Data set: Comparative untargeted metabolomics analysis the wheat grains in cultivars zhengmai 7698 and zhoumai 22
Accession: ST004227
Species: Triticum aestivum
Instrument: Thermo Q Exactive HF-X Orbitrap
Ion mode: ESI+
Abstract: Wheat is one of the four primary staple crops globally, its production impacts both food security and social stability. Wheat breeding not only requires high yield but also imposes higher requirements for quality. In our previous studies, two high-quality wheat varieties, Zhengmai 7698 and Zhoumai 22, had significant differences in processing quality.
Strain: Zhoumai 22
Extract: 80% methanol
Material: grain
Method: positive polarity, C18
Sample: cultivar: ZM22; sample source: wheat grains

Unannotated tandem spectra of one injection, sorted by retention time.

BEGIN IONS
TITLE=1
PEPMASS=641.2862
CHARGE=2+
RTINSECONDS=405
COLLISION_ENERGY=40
93.7896 294
117.0781 287
220.0718 299
221.6395 635
221.6607 644
300.9756 999
313.2758 306
333.3752 324
364.4821 418
367.1493 753
437.1948 801
441.9340 289
442.0058 337
843.8131 368
961.4167 412
END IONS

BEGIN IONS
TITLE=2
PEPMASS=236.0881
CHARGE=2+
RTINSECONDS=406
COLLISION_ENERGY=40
56.9655 109
57.0708 94
62.3697 91
72.0813 115
73.0473 338
86.0968 356
87.1003 182
90.9770 198
91.0577 156
95.0491 84
98.9756 78
107.0522 121
107.0862 332
127.0146 77
135.0806 488
160.0471 75
161.0800 80
163.0390 164
169.0519 106
172.1155 82
177.1271 73
207.0700 107
217.1382 109
217.1634 477
221.1279 215
223.0639 999
300.9670 176
343.7231 79
END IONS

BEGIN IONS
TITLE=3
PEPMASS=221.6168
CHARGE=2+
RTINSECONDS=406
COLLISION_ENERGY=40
56.9655 25
58.0659 999
59.0691 30
74.0607 46
79.0547 27
81.0702 40
84.9602 29
90.9771 867
91.0545 29
93.0701 44
95.0857 29
96.0811 30
105.0697 33
107.0860 84
119.0856 36
121.1009 34
133.1011 27
135.0805 49
138.0914 30
148.0756 61
160.0756 57
161.1326 29
175.1491 33
203.1426 25
204.1254 46
216.9928 62
217.0184 27
300.9635 26
END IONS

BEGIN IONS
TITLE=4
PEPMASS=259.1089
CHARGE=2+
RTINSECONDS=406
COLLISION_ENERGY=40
56.9655 255
84.9603 74
98.9758 269
107.0858 590
110.9755 165
114.0335 84
119.0854 168
128.9860 93
135.0804 999
136.0839 77
140.9860 91
147.0385 125
155.0015 98
158.9963 125
160.0463 624
160.5482 88
169.0515 729
169.5534 127
173.0124 103
176.0594 84
214.9093 104
227.0828 977
227.5847 240
236.0881 787
236.5900 192
243.0963 162
245.0934 256
245.2299 124
END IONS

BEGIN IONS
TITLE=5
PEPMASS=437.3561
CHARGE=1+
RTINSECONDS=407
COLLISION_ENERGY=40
214.2754 999
303.1201 897
END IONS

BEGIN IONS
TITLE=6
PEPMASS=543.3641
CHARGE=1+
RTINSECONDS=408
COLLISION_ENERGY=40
55.0550 81
64.9781 124
67.0548 89
69.0705 203
70.0657 250
72.0816 100
81.0702 97
83.0862 72
84.0815 91
105.0700 101
135.0802 145
150.0915 342
151.0761 241
163.0757 233
175.1125 87
257.1888 82
275.1997 94
300.9446 77
344.2589 87
346.2742 111
441.3131 306
453.3137 91
459.3219 598
471.3220 96
489.3331 302
507.3449 207
525.3564 644
543.3621 999
END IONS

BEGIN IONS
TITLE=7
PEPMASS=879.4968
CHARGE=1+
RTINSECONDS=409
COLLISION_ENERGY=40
124.9375 84
142.9485 46
268.9807 60
283.0190 83
286.9903 999
300.9023 22
300.9695 101
305.0016 34
396.4288 22
411.3648 23
437.2007 30
461.2030 57
622.2642 22
710.1037 20
879.4978 419
END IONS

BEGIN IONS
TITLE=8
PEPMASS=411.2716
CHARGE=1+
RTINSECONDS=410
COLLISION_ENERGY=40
95.0859 6
97.0653 15
109.0652 15
216.8614 14
300.9631 5
411.2712 999
END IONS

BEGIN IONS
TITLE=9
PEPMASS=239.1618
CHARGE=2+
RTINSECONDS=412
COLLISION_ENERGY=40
165.1046 76
195.6021 41
203.1140 25
203.6179 296
204.1196 36
216.6668 36
217.6334 999
218.1350 136
225.0428 29
225.1453 155
225.6475 36
231.6491 159
232.1505 57
239.1619 816
406.2275 77
END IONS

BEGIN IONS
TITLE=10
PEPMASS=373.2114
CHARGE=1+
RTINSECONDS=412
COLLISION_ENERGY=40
74.0607 30
86.0607 23
95.0857 21
215.0547 65
300.9635 21
319.2241 20
337.2350 999
338.2351 86
345.1393 24
END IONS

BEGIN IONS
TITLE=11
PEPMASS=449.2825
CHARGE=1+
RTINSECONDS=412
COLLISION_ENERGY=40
50.0304 6
57.0707 5
153.0407 15
216.0150 14
216.0412 30
257.1062 5
285.1394 6
300.9520 10
301.1708 14
333.1377 8
361.1576 43
362.1627 6
363.1852 7
375.1787 6
376.1831 14
377.1949 31
390.1964 213
391.2010 26
404.2119 26
405.2191 198
406.2263 42
417.2585 13
419.2325 20
420.2411 8
421.2571 35
434.2585 160
435.2642 20
449.2824 999
END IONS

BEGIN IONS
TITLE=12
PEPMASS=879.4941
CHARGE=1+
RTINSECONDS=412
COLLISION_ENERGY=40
124.9373 56
142.9482 34
213.9479 29
213.9729 233
268.9797 59
283.0171 80
286.9904 999
300.9481 51
300.9892 29
305.0006 40
437.2039 31
461.2022 56
879.4973 418
END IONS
